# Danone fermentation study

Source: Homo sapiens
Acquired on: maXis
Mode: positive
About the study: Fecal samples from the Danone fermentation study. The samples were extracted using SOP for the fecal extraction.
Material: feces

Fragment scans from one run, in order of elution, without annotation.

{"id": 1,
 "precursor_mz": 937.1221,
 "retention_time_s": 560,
 "mass": [226.9504, 901.6371, 902.1208, 902.6273, 903.1292, 903.6318, 904.1324, 904.6326, 937.1113],
 "relInt": [4, 5, 6, 100, 94, 53, 26, 6, 3]}

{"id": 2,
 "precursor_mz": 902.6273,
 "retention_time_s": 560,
 "mass": [389.2556, 447.2965, 505.3390, 563.3816, 621.4204, 679.4626, 737.5023, 795.5458, 900.1503, 900.6529, 902.6270],
 "relInt": [1, 1, 1, 1, 1, 1, 1, 1, 4, 5, 100]}

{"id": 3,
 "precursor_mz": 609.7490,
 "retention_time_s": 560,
 "mass": [81.0325, 117.0915, 186.1255, 215.1454, 247.8306, 267.1798, 389.2527, 409.2584, 447.2963, 467.3141, 563.3787, 609.7497],
 "relInt": [1, 1, 1, 1, 1, 1, 1, 1, 1, 1, 1, 100]}

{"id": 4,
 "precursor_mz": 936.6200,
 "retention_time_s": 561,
 "mass": [226.9531, 362.9242, 901.6177, 902.1232, 902.6264, 902.9248, 903.1280, 903.6303, 904.1356, 904.6276, 932.6122, 933.1501, 936.6240],
 "relInt": [4, 2, 4, 4, 93, 2, 100, 53, 23, 6, 3, 3, 4]}

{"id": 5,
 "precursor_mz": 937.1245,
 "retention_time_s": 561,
 "mass": [226.9503, 901.6152, 902.1329, 902.6256, 903.1281, 903.6294, 904.1308, 904.6320, 937.1224],
 "relInt": [2, 6, 4, 100, 97, 52, 19, 7, 7]}

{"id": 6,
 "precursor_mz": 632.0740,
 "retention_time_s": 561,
 "mass": [90.9781, 158.9648, 226.9522, 362.9263, 430.9164, 608.7457, 609.0765, 609.3202, 609.4144, 609.7499, 610.0848, 610.4182, 610.7541, 628.7618, 629.0988, 629.4315, 629.7725, 630.1104],
 "relInt": [7, 5, 15, 5, 3, 6, 7, 2, 99, 100, 55, 28, 8, 5, 10, 7, 7, 2]}

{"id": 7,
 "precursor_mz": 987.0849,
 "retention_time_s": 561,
 "mass": [226.9505, 243.9451, 901.6268, 902.1087, 902.6282, 903.0471, 903.1273, 903.6268, 903.7370, 904.1380, 904.6325, 905.1438, 983.1435, 983.6793],
 "relInt": [3, 2, 4, 4, 100, 5, 88, 46, 3, 19, 6, 3, 2, 2]}

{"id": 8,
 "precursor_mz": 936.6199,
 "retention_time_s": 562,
 "mass": [226.9519, 430.9131, 901.6160, 902.1132, 902.6262, 903.1290, 903.6309, 904.1276, 904.6357, 905.1415, 932.1175, 932.1541, 932.6311, 933.1342, 936.6134],
 "relInt": [5, 3, 4, 3, 100, 90, 52, 19, 7, 3, 3, 3, 3, 3, 4]}

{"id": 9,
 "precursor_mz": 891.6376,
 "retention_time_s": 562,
 "mass": [117.0919, 175.1315, 186.1255, 273.1866, 302.2059, 331.2294, 505.3405, 563.3808, 621.4245, 679.4582, 737.5004, 864.5977, 865.1072, 887.6042, 888.1044, 888.6068, 889.1035, 889.6104],
 "relInt": [8, 7, 7, 7, 8, 6, 9, 8, 7, 9, 9, 10, 12, 66, 100, 64, 18, 10]}

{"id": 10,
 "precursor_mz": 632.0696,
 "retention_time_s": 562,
 "mass": [90.9786, 158.9653, 226.9512, 362.9221, 607.4978, 608.7368, 609.4167, 609.7513, 609.8535, 610.0867, 610.4175, 628.4078, 628.4567, 628.7589, 629.0961, 629.4294, 629.7606, 630.4771],
 "relInt": [5, 16, 17, 3, 3, 4, 85, 100, 3, 57, 29, 4, 5, 15, 17, 13, 5, 3]}

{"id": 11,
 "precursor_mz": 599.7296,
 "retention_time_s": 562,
 "mass": [81.0323, 99.0836, 117.0919, 157.1244, 158.9653, 226.9513, 244.1661, 247.8305, 267.1793, 302.2081, 380.2488, 389.2546, 409.2669, 438.2901, 447.2904, 467.3099, 496.3365, 599.7328],
 "relInt": [30, 21, 24, 21, 37, 58, 29, 41, 25, 25, 18, 26, 50, 24, 24, 33, 26, 100]}

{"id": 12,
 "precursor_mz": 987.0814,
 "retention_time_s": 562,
 "mass": [140.0682, 226.9541, 243.9424, 901.6037, 902.1075, 902.6245, 903.1270, 903.5117, 903.6299, 904.0633, 904.1212, 904.6407, 905.1108, 982.6398, 983.1168],
 "relInt": [2, 3, 2, 5, 4, 90, 100, 2, 49, 3, 16, 6, 3, 3, 3]}

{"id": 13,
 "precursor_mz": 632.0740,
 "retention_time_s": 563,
 "mass": [90.9780, 115.0798, 158.9625, 226.9523, 430.9036, 564.4935, 609.0895, 609.4169, 609.7501, 610.0835, 610.4161, 610.7421, 628.4296, 628.7619, 629.0970, 629.4299, 629.7637, 630.0985],
 "relInt": [4, 4, 9, 23, 4, 4, 5, 96, 100, 66, 18, 8, 11, 32, 45, 31, 8, 5]}

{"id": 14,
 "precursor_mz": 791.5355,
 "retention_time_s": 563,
 "mass": [101.0715, 158.9661, 184.8917, 187.0350, 226.9535, 429.2831, 445.2469, 756.9900, 764.8707, 768.5175, 787.5228, 787.5722, 788.0668, 788.5290, 788.6183, 789.5486, 789.8646, 791.5338],
 "relInt": [5, 8, 13, 11, 13, 5, 6, 9, 10, 5, 7, 10, 9, 6, 12, 14, 6, 100]}

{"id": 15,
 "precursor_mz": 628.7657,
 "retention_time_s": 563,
 "mass": [90.9766, 157.1308, 158.9709, 226.9493, 285.8197, 525.8525, 608.7374, 609.0546, 609.2358, 609.4171, 609.7504, 610.0859, 610.4221, 625.4286, 625.9212, 626.2984, 626.9055, 628.7601],
 "relInt": [10, 4, 6, 21, 5, 4, 6, 9, 4, 100, 88, 57, 17, 4, 7, 7, 8, 60]}

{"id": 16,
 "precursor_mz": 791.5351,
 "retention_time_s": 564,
 "mass": [158.9617, 187.0347, 226.9505, 747.4965, 756.4932, 756.9900, 764.8625, 765.1962, 768.5331, 769.0320, 787.5361, 787.6289, 788.5337, 788.6109, 789.0530, 789.5542, 789.6047, 791.5327],
 "relInt": [7, 4, 9, 6, 4, 6, 9, 6, 4, 7, 5, 7, 6, 5, 12, 10, 4, 100]}

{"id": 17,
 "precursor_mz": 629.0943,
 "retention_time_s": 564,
 "mass": [90.9788, 117.0926, 163.0015, 226.9505, 255.1632, 371.2345, 608.7447, 609.4185, 609.7464, 609.8664, 610.0831, 610.4210, 610.7520, 618.7728, 621.4214, 626.9042, 627.4283, 629.0976],
 "relInt": [4, 4, 4, 20, 4, 4, 5, 48, 54, 5, 21, 11, 5, 3, 5, 4, 6, 100]}

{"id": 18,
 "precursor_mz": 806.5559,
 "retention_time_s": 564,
 "mass": [150.1293, 226.9500, 244.1782, 362.9267, 430.9141, 498.8952, 764.2159, 783.1841, 783.5580, 783.8627, 802.6145, 802.8786, 803.2377, 803.5431, 803.6424, 804.0858, 804.5911, 806.5562],
 "relInt": [3, 17, 3, 7, 9, 3, 7, 8, 5, 7, 8, 5, 4, 7, 11, 7, 7, 100]}

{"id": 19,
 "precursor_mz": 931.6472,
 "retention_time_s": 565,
 "mass": [226.9483, 587.5466, 737.5106, 844.0732, 875.4288, 902.5361, 902.6256, 903.1296, 903.6272, 904.1299, 904.6317, 908.6365, 928.6453, 929.1669, 929.6210, 929.6967, 930.0220, 931.6470],
 "relInt": [12, 4, 3, 3, 2, 2, 49, 37, 11, 4, 2, 2, 2, 3, 3, 4, 2, 100]}

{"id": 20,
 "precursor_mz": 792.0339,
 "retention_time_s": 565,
 "mass": [157.1186, 200.9539, 226.9503, 488.8793, 537.3445, 661.4437, 739.5054, 756.5033, 756.9974, 765.5319, 768.5347, 769.0242, 788.5252, 788.8971, 789.0594, 789.5610, 790.0678, 792.0370],
 "relInt": [6, 3, 6, 5, 4, 3, 4, 6, 9, 3, 8, 7, 6, 4, 8, 9, 9, 100]}

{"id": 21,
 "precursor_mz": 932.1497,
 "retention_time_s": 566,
 "mass": [158.9659, 226.9524, 901.6016, 902.0907, 902.5461, 902.6240, 903.1287, 903.6331, 904.1367, 928.1622, 928.6625, 928.7468, 929.1589, 929.5943, 929.6755, 930.1721, 930.6359, 932.1484],
 "relInt": [2, 5, 4, 2, 2, 23, 26, 7, 4, 3, 2, 2, 5, 2, 6, 5, 29, 100]}

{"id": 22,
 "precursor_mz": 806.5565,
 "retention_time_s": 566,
 "mass": [157.1212, 158.9631, 226.9515, 362.9398, 430.9105, 499.9016, 675.2388, 783.5377, 783.8705, 785.5296, 802.5398, 802.6519, 803.5871, 803.6605, 804.0872, 804.5165, 804.5910, 806.5544],
 "relInt": [4, 10, 23, 4, 10, 3, 4, 4, 7, 5, 4, 4, 6, 8, 7, 5, 9, 100]}

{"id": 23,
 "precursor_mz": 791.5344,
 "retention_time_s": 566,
 "mass": [99.0818, 184.8903, 187.0373, 188.0443, 218.9235, 226.9526, 235.1718, 284.8214, 420.9050, 747.4957, 756.4933, 765.1989, 768.5235, 788.0498, 788.8898, 789.0525, 789.5558, 791.5344],
 "relInt": [3, 4, 4, 4, 3, 12, 3, 3, 4, 8, 4, 3, 4, 3, 4, 8, 10, 100]}

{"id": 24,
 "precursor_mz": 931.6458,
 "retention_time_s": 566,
 "mass": [226.9539, 430.9126, 563.3728, 679.4647, 796.5436, 901.6069, 902.1020, 902.6198, 903.0462, 903.1263, 903.6261, 904.1335, 928.1682, 928.5787, 928.6700, 929.1745, 929.6723, 931.6472],
 "relInt": [3, 1, 1, 1, 1, 3, 4, 9, 1, 5, 3, 1, 1, 1, 2, 6, 6, 100]}

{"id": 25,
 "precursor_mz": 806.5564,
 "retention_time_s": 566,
 "mass": [157.1176, 158.9637, 216.9223, 226.9538, 362.9298, 430.9139, 777.5394, 782.8618, 783.5112, 802.1955, 802.5564, 802.8831, 803.1957, 803.5786, 803.6285, 804.0838, 804.5811, 806.5547],
 "relInt": [3, 4, 3, 17, 3, 5, 4, 6, 7, 3, 4, 3, 4, 5, 5, 4, 7, 100]}

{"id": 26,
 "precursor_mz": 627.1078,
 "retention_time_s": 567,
 "mass": [81.0303, 158.9628, 215.1386, 226.9538, 267.1807, 305.8669, 306.2111, 429.2867, 438.2860, 467.3022, 505.3275, 554.8698, 574.5224, 609.4224, 621.4205, 623.7458, 625.3130, 625.4002],
 "relInt": [33, 92, 41, 100, 36, 43, 34, 31, 35, 51, 69, 41, 32, 38, 58, 36, 44, 35]}

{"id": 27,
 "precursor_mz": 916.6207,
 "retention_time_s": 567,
 "mass": [90.9754, 115.0789, 157.1254, 158.9635, 200.9533, 216.9210, 226.9521, 302.2177, 331.2143, 337.0934, 789.9924, 795.5423, 892.6072, 893.6124, 894.1260, 914.1355, 914.6691, 916.6234],
 "relInt": [4, 7, 8, 10, 9, 8, 24, 7, 5, 4, 5, 5, 6, 8, 10, 5, 9, 100]}

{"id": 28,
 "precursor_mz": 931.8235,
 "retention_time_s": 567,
 "mass": [90.9936, 117.1139, 226.9949, 430.9986, 447.3844, 587.6592, 621.5369, 853.7458, 901.7793, 902.2728, 902.7896, 903.2978, 903.7936, 928.3290, 928.8329, 929.3480, 929.8406, 931.8228],
 "relInt": [1, 1, 1, 1, 1, 1, 1, 1, 3, 2, 3, 2, 1, 1, 1, 4, 4, 100]}

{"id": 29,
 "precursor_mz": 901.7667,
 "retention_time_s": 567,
 "mass": [81.0471, 87.0610, 226.9973, 363.0005, 430.9939, 505.4298, 842.0732, 849.7318, 850.2328, 878.7606, 879.2654, 879.7268, 879.7733, 899.1036, 899.2976, 899.7914, 900.1103, 901.7692],
 "relInt": [2, 2, 7, 1, 2, 1, 2, 2, 1, 11, 11, 2, 5, 1, 5, 11, 2, 100]}

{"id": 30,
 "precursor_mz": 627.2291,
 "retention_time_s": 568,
 "mass": [117.1127, 175.1653, 186.1591, 215.1884, 226.9923, 247.8774, 267.2282, 273.2395, 313.2582, 329.2535, 389.3221, 447.3781, 496.4240, 505.4347, 561.4771, 563.4700, 621.5341, 625.5164],
 "relInt": [64, 33, 32, 47, 51, 47, 41, 35, 49, 35, 100, 48, 46, 37, 34, 39, 42, 36]}

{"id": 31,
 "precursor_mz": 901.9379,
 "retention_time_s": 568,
 "mass": [87.0775, 159.0235, 227.0391, 363.0597, 431.0769, 499.0884, 849.9006, 850.4111, 853.9115, 878.9326, 879.4335, 879.9344, 880.9360, 899.2874, 899.4633, 899.6273, 899.9590, 901.9422],
 "relInt": [2, 1, 3, 1, 1, 1, 1, 1, 1, 6, 6, 4, 1, 1, 7, 1, 10, 100]}

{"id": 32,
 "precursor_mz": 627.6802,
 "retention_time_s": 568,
 "mass": [81.0628, 117.1357, 175.2016, 186.1994, 227.0397, 267.2786, 273.2924, 325.3475, 325.6767, 364.0562, 380.3902, 389.3995, 447.4623, 467.4914, 487.5125, 505.5282, 621.6581, 622.6526],
 "relInt": [77, 40, 59, 35, 74, 100, 46, 43, 42, 36, 37, 44, 55, 35, 33, 58, 94, 33]}

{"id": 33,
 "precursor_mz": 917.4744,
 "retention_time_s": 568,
 "mass": [117.1374, 175.1986, 215.2266, 227.0400, 563.5839, 622.6629, 679.7251, 737.7811, 795.8506, 893.9633, 894.4675, 895.4536, 912.9791, 914.0654, 914.5025, 914.9979, 915.9637, 917.4709],
 "relInt": [4, 4, 5, 6, 4, 5, 4, 5, 5, 11, 11, 4, 4, 3, 3, 5, 14, 100]}

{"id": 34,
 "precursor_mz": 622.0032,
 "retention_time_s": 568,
 "mass": [99.1164, 117.1363, 247.9226, 267.2768, 302.3288, 380.3972, 389.3980, 438.4524, 447.4618, 467.4884, 505.5222, 515.5159, 618.9813, 619.3167, 619.6013, 619.6512, 619.9901, 620.3203],
 "relInt": [17, 19, 13, 10, 13, 9, 9, 15, 11, 15, 9, 9, 100, 74, 37, 70, 31, 11]}

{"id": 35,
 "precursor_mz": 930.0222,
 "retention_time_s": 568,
 "mass": [99.1187, 227.0372, 505.5257, 563.5954, 621.6454, 679.7162, 737.7856, 738.8122, 795.8364, 901.9351, 902.4338, 902.9391, 912.9838, 926.4839, 927.9669, 928.4619, 928.5087, 930.0227],
 "relInt": [13, 32, 15, 29, 25, 28, 35, 14, 20, 47, 20, 16, 16, 14, 16, 14, 22, 100]}

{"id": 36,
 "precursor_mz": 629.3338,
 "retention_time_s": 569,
 "mass": [81.0622, 117.1367, 186.1944, 215.2265, 227.0397, 233.2614, 247.9254, 267.2759, 305.9907, 389.3997, 447.4621, 467.4856, 563.5930, 621.6609, 622.6667, 627.3409, 627.6625, 629.3347],
 "relInt": [1, 1, 1, 1, 1, 1, 1, 1, 1, 1, 1, 1, 1, 1, 1, 1, 1, 100]}

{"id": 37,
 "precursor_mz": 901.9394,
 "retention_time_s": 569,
 "mass": [87.0777, 227.0382, 431.0827, 841.9103, 842.5671, 849.8912, 850.3907, 856.4156, 878.9330, 879.4243, 879.9312, 880.4329, 881.6040, 899.4632, 899.6127, 899.9619, 900.2870, 901.9407],
 "relInt": [3, 5, 1, 1, 1, 1, 1, 1, 9, 8, 5, 1, 1, 7, 2, 9, 2, 100]}

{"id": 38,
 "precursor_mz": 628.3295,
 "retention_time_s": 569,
 "mass": [117.1359, 175.1999, 186.1937, 215.2284, 227.0369, 247.9252, 267.2767, 271.2524, 305.9872, 371.3830, 389.3998, 429.4456, 447.4622, 467.4897, 505.5264, 563.5890, 622.6665, 628.3287],
 "relInt": [6, 4, 5, 3, 8, 7, 6, 3, 4, 4, 8, 3, 7, 5, 10, 8, 5, 100]}

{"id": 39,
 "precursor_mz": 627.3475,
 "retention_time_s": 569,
 "mass": [81.0617, 115.1193, 117.1352, 186.1947, 215.2277, 247.9265, 267.2816, 305.9845, 329.3172, 331.3375, 380.3886, 389.3977, 447.4617, 496.5150, 505.5234, 563.5864, 564.5938, 621.6571],
 "relInt": [38, 32, 63, 45, 39, 79, 46, 32, 32, 38, 63, 65, 75, 43, 100, 68, 37, 52]}

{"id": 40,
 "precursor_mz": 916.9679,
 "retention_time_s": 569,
 "mass": [115.1189, 215.2270, 227.0376, 244.2596, 273.2921, 302.3224, 389.4039, 447.4632, 621.6518, 795.8386, 853.9136, 865.4263, 893.9593, 894.4613, 894.9606, 914.4764, 914.9858, 916.9705],
 "relInt": [5, 4, 5, 7, 5, 3, 4, 4, 5, 3, 3, 3, 7, 8, 5, 4, 9, 100]}

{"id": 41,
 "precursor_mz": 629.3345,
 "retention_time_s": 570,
 "mass": [99.1179, 117.1359, 186.1955, 215.2257, 227.0389, 244.2587, 247.9229, 267.2759, 325.3442, 389.3996, 447.4598, 505.5295, 563.5879, 621.6549, 627.3439, 627.6805, 629.3348],
 "relInt": [1, 1, 1, 1, 1, 1, 1, 1, 1, 1, 1, 1, 1, 1, 1, 1, 100]}

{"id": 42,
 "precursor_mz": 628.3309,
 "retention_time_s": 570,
 "mass": [81.0616, 99.1197, 186.1933, 215.2302, 227.0396, 247.9232, 325.3435, 380.3906, 389.3979, 409.4163, 447.4592, 448.4640, 467.4870, 505.5284, 563.5869, 621.6634, 626.6694, 628.3289],
 "relInt": [6, 4, 4, 5, 6, 4, 4, 5, 6, 4, 9, 4, 6, 7, 9, 9, 4, 100]}

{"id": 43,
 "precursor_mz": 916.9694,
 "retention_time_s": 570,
 "mass": [115.1196, 117.1358, 157.1812, 215.2306, 227.0385, 244.2584, 302.3222, 505.5273, 621.6537, 679.7171, 680.7269, 737.7762, 893.9564, 894.4589, 894.9559, 914.4884, 914.9886, 916.9709],
 "relInt": [3, 6, 3, 3, 3, 3, 4, 4, 5, 3, 3, 5, 10, 9, 6, 9, 7, 100]}

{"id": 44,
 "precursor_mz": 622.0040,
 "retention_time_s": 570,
 "mass": [81.0631, 117.1358, 175.2029, 186.1951, 247.9259, 267.2788, 273.2905, 379.3842, 389.3994, 409.4234, 438.4523, 447.4595, 467.4851, 505.5288, 618.9836, 619.3191, 619.6496, 619.9877],
 "relInt": [15, 21, 8, 10, 16, 27, 13, 8, 13, 17, 12, 20, 14, 14, 78, 100, 61, 22]}

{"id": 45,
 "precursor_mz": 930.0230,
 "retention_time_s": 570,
 "mass": [227.0392, 447.4604, 505.5274, 563.5868, 621.6536, 679.7167, 680.7250, 735.7688, 737.7820, 738.7860, 795.8483, 853.9164, 854.9120, 901.9359, 902.4525, 912.9896, 928.5082, 930.0218],
 "relInt": [19, 25, 20, 27, 20, 21, 11, 10, 26, 12, 27, 19, 11, 11, 11, 13, 17, 100]}

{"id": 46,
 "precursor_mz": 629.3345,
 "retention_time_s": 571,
 "mass": [117.1352, 186.1942, 215.2257, 244.2595, 247.9241, 267.2816, 273.2910, 447.4639, 563.5890, 621.6612, 627.3469, 627.6850, 629.3353],
 "relInt": [1, 1, 1, 1, 1, 1, 1, 1, 1, 1, 1, 1, 100]}

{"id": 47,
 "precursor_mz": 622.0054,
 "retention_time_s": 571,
 "mass": [81.0620, 117.1366, 186.1950, 215.2260, 244.2597, 247.9247, 267.2815, 273.2935, 380.3908, 389.4014, 409.9224, 447.4661, 467.4876, 618.9811, 619.3120, 619.6534, 619.9835, 620.3191],
 "relInt": [22, 17, 17, 13, 14, 16, 13, 13, 15, 17, 14, 17, 13, 100, 94, 93, 43, 14]}

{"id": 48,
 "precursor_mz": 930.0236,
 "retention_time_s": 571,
 "mass": [99.1180, 117.1343, 227.0388, 389.3994, 429.4472, 447.4624, 505.5309, 561.5766, 563.5880, 621.6539, 679.7143, 680.7145, 737.7795, 795.8500, 796.8610, 853.9183, 901.9393, 930.0248],
 "relInt": [16, 17, 13, 24, 14, 18, 22, 14, 23, 36, 21, 16, 35, 36, 16, 17, 17, 100]}

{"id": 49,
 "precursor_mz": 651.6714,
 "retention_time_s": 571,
 "mass": [337.2330, 338.2372, 628.3290, 628.6717, 628.7294, 628.9999, 629.1765, 629.3365, 629.6713, 630.0046, 630.3373, 630.6870, 648.3555, 648.6720, 648.7109],
 "relInt": [49, 9, 4, 4, 2, 100, 2, 94, 58, 28, 6, 4, 3, 3, 3]}

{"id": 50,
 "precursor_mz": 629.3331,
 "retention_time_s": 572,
 "mass": [186.1969, 215.2268, 227.0367, 247.9243, 267.2781, 389.4031, 447.4626, 505.5271, 563.5938, 621.6539, 627.3464, 629.3343],
 "relInt": [1, 1, 1, 1, 1, 1, 1, 1, 1, 1, 1, 100]}

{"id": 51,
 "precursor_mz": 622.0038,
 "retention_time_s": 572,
 "mass": [81.0620, 99.1173, 117.1349, 215.2261, 247.9245, 267.2789, 389.4008, 409.4238, 438.4534, 447.4650, 467.4860, 496.5189, 525.5503, 618.9802, 619.3179, 619.6005, 619.6493, 619.9882],
 "relInt": [17, 17, 16, 14, 25, 17, 22, 22, 13, 20, 18, 14, 12, 87, 100, 22, 59, 23]}

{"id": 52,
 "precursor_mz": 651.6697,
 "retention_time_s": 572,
 "mass": [227.0398, 337.2324, 338.2375, 628.3269, 628.6502, 628.9166, 629.0007, 629.2224, 629.3344, 629.5936, 629.6701, 630.0032, 630.3304, 630.6592, 648.0042, 648.3497, 648.6847, 649.6687],
 "relInt": [2, 38, 7, 8, 5, 2, 100, 2, 91, 3, 65, 27, 7, 2, 2, 7, 3, 3]}

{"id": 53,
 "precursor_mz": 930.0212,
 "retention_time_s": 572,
 "mass": [175.2022, 389.3980, 447.4602, 503.5131, 505.5273, 561.5732, 563.5945, 621.6523, 622.6625, 679.7219, 680.7258, 737.7824, 738.7822, 795.8463, 853.9150, 901.9402, 911.9822, 930.0229],
 "relInt": [11, 17, 16, 12, 23, 11, 26, 31, 12, 20, 11, 37, 11, 26, 17, 12, 16, 100]}

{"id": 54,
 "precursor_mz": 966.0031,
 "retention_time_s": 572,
 "mass": [227.0391, 930.9897, 931.4987, 931.9984, 932.5026, 933.0031, 933.5046, 934.0091, 966.0101],
 "relInt": [5, 3, 6, 99, 100, 64, 30, 12, 3]}

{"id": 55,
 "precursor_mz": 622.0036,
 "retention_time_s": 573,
 "mass": [81.0625, 99.1190, 117.1349, 186.1951, 247.9248, 267.2791, 273.2926, 380.3921, 389.4013, 409.4236, 438.4550, 447.4625, 496.5209, 505.5248, 618.9819, 619.3148, 619.6522, 619.9862],
 "relInt": [21, 12, 15, 24, 25, 20, 13, 13, 17, 20, 22, 15, 13, 13, 100, 85, 70, 26]}

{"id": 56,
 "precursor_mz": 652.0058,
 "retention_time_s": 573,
 "mass": [337.2315, 338.2349, 339.2426, 628.3300, 628.6552, 628.8633, 629.0018, 629.3333, 629.6682, 630.0015, 630.3368, 636.6520, 648.3562, 648.6941, 649.0276, 649.6680],
 "relInt": [35, 11, 2, 5, 5, 3, 100, 100, 62, 35, 8, 2, 4, 2, 3, 4]}

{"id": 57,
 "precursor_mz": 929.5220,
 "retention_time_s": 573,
 "mass": [371.3790, 389.3968, 447.4649, 505.5237, 561.5751, 563.5976, 621.6547, 679.7182, 680.7254, 737.7836, 738.7801, 792.9033, 795.8501, 796.8470, 853.9022, 911.9845, 912.9838, 929.5207],
 "relInt": [16, 25, 37, 27, 18, 27, 40, 51, 18, 37, 18, 22, 28, 16, 28, 21, 17, 100]}

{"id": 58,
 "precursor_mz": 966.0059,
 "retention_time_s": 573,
 "mass": [227.0385, 337.2302, 930.9859, 931.4898, 932.0023, 932.5034, 932.8116, 933.0016, 933.5040, 934.0062, 934.5132, 962.0447, 966.0172],
 "relInt": [5, 3, 3, 4, 100, 90, 2, 55, 27, 7, 4, 2, 5]}

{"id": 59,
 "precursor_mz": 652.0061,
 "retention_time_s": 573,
 "mass": [337.2332, 338.2380, 448.0789, 628.3306, 628.6602, 629.0001, 629.0651, 629.3362, 629.5987, 629.6705, 630.0061, 630.3373, 630.6691, 648.3564, 648.6140, 648.6870, 649.0197, 649.6892],
 "relInt": [40, 10, 3, 4, 4, 78, 2, 100, 2, 60, 28, 11, 3, 4, 6, 6, 3, 2]}

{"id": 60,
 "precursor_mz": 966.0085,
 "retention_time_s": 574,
 "mass": [227.0401, 337.2348, 930.9947, 931.4917, 932.0010, 932.5026, 933.0074, 933.5057, 933.9995, 934.5119, 966.0057],
 "relInt": [3, 4, 4, 4, 97, 100, 47, 18, 7, 5, 5]}

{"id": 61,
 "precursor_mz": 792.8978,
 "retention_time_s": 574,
 "mass": [101.1072, 159.0287, 227.0359, 301.1707, 312.9543, 320.9896, 518.3083, 725.7758, 747.7669, 748.7619, 788.9546, 789.8452, 789.9071, 790.0342, 790.3551, 790.7076, 791.3342, 792.8953],
 "relInt": [3, 4, 13, 3, 2, 4, 2, 3, 5, 3, 3, 5, 3, 3, 4, 3, 5, 100]}

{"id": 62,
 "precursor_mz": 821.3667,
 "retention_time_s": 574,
 "mass": [227.0347, 244.0296, 343.3438, 353.3672, 570.6609, 627.9769, 629.0181, 764.4915, 777.3230, 785.8051, 786.8098, 797.8587, 798.3484, 798.3903, 798.8748, 817.8654, 818.8752, 821.3682],
 "relInt": [7, 6, 5, 5, 5, 4, 5, 7, 8, 7, 5, 13, 12, 8, 6, 5, 5, 100]}

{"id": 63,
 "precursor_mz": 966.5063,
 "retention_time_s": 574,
 "mass": [227.0392, 337.2343, 930.9844, 931.4906, 932.0004, 932.5029, 933.0039, 933.5056, 934.0064, 942.9911, 966.5108],
 "relInt": [3, 4, 5, 3, 92, 100, 58, 23, 9, 2, 6]}

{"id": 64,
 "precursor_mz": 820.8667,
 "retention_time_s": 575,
 "mass": [227.0402, 431.0729, 624.3489, 750.9029, 767.1620, 785.8120, 797.8571, 798.3597, 799.8187, 816.3657, 817.0052, 817.8597, 817.9440, 818.3945, 818.5331, 818.8431, 818.8967, 820.8638],
 "relInt": [10, 4, 4, 5, 3, 4, 8, 5, 5, 4, 4, 8, 4, 8, 4, 4, 8, 100]}

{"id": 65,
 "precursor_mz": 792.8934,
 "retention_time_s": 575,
 "mass": [101.1082, 159.0273, 187.1086, 217.0044, 227.0370, 267.9540, 725.1234, 747.7812, 756.7758, 764.4619, 769.8143, 789.7916, 789.8658, 789.9089, 789.9485, 790.8892, 791.3033, 792.9019],
 "relInt": [13, 17, 17, 21, 17, 12, 11, 15, 19, 10, 14, 11, 11, 11, 13, 13, 10, 100]}

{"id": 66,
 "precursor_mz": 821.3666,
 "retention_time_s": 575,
 "mass": [99.1177, 157.1814, 159.0233, 227.0415, 431.0697, 785.7969, 786.3161, 791.8251, 793.0114, 798.3553, 803.8607, 804.0508, 817.5140, 817.8732, 818.3942, 818.8734, 819.4084, 821.3670],
 "relInt": [4, 4, 4, 9, 5, 6, 5, 5, 4, 14, 5, 4, 4, 6, 6, 12, 7, 100]}

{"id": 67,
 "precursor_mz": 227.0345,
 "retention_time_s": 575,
 "mass": [91.0116, 92.0143, 159.0255, 160.0372, 177.0440],
 "relInt": [100, 2, 42, 2, 3]}

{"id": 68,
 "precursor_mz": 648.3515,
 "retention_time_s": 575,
 "mass": [130.8878, 244.0358, 337.2310, 338.2364, 582.6407, 623.6567, 628.3336, 628.6624, 629.0001, 629.0941, 629.1436, 629.3331, 629.6679, 629.8883, 630.0036, 630.3559, 646.6767, 648.3544],
 "relInt": [3, 4, 56, 9, 3, 3, 3, 4, 100, 3, 3, 94, 43, 3, 21, 7, 6, 56]}

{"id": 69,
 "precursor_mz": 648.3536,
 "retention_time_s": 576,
 "mass": [227.0420, 337.2336, 338.2346, 361.3757, 628.6550, 629.0018, 629.3341, 629.4391, 629.5863, 629.6714, 630.0005, 630.3309, 633.9543, 645.6826, 645.7491, 646.6783, 646.8071, 648.3555],
 "relInt": [3, 40, 8, 7, 4, 89, 100, 4, 4, 49, 12, 5, 3, 3, 4, 14, 4, 79]}

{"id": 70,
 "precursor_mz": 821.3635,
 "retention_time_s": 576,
 "mass": [139.1212, 159.0270, 217.0019, 227.0367, 295.2950, 306.0078, 448.0757, 628.9961, 683.0380, 744.5192, 785.8253, 787.3478, 797.8591, 818.3981, 818.8773, 819.3795, 819.7941, 821.3676],
 "relInt": [4, 4, 4, 16, 4, 4, 4, 5, 5, 4, 5, 4, 8, 8, 10, 4, 3, 100]}

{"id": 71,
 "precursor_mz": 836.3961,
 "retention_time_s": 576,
 "mass": [159.0231, 227.0365, 291.3332, 363.0709, 431.0746, 467.4935, 499.0852, 525.5445, 554.5697, 699.7333, 732.0594, 771.1490, 783.8248, 784.5145, 833.8862, 833.9351, 834.8775, 836.3990],
 "relInt": [11, 51, 5, 10, 9, 8, 5, 5, 5, 5, 5, 5, 6, 8, 9, 7, 10, 100]}

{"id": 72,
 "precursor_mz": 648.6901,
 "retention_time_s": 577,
 "mass": [227.0404, 247.2490, 305.9868, 337.2346, 338.2347, 505.5422, 627.0991, 629.0022, 629.3373, 629.6741, 630.0006, 630.3391, 632.3686, 645.7055, 646.6920, 647.0200, 647.1818, 648.6895],
 "relInt": [2, 2, 4, 41, 9, 2, 3, 45, 44, 21, 10, 5, 2, 3, 7, 4, 3, 100]}

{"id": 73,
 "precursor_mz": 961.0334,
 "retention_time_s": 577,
 "mass": [217.0076, 227.0390, 337.2306, 423.0323, 792.8983, 793.9039, 907.9523, 930.9650, 931.4711, 932.0003, 932.4989, 933.0005, 933.5021, 934.0109, 957.6663, 958.5495, 959.0452, 961.0352],
 "relInt": [4, 13, 5, 3, 4, 4, 3, 14, 9, 65, 60, 20, 8, 3, 3, 6, 7, 100]}

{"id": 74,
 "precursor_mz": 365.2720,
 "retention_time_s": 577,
 "mass": [91.0108, 149.0846, 152.1467, 159.0249, 160.0280, 177.1556, 184.9624, 227.0367, 243.1598, 243.1944, 252.9712, 253.1612, 289.1756, 299.0737, 363.3202, 363.3744, 365.2759],
 "relInt": [7, 1, 1, 10, 1, 1, 1, 12, 1, 1, 1, 1, 1, 1, 1, 2, 100]}
